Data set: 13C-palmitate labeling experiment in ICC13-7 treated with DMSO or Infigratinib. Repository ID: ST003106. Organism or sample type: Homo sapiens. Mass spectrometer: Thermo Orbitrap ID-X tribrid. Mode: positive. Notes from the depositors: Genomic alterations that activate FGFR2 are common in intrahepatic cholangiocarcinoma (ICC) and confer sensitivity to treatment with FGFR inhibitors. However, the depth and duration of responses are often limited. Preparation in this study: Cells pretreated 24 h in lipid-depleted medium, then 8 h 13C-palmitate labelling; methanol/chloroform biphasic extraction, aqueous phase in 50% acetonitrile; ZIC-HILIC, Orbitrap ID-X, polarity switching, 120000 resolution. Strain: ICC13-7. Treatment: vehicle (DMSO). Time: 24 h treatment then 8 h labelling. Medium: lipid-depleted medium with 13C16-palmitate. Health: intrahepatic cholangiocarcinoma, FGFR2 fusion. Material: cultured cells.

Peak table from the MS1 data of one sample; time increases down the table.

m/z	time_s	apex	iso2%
399.124	739	1.3e2	-
396.154	748	2.4e2	-
349.131	748	8.7e1	-
394.158	753	9.2e2	-
376.147	753	6.1e2	-
369.113	758	5.6e2	-
396.115	762	5.4e2	-
370.052	762	2.3e2	-
395.107	762	1.2e2	-
397.105	772	1.9e2	-
343.123	790	2.6e2	-
392.110	794	9.8e2	-
393.136	794	3.7e2	-
206.055	794	3.5e2	-
391.612	794	3.2e2	-
374.028	794	1.2e2	-
202.080	799	9.7e1	-
392.612	803	2.1e2	-
387.010	803	1.8e2	-
366.166	808	1.7e2	-
388.170	808	1.4e2	-
387.058	817	6.9e2	-
307.091	822	6.7e2	-
216.015	822	1.3e2	-
379.123	831	2.4e2	-
308.003	831	1.7e2	-
353.144	831	1.5e2	-
370.116	836	1.2e2	-
411.031	841	9.2e2	-
399.636	841	4.4e2	-
392.162	846	3.0e2	-
388.171	846	3.0e2	-
397.158	846	2.4e2	-
388.006	851	6.8e2	-
383.129	851	4.0e2	-
387.010	851	1.3e2	-
393.994	851	1.0e2	-
365.207	851	7.1e1	-
431.936	861	8.9e2	-
399.347	861	1.3e2	-
413.363	880	9.3e2	-
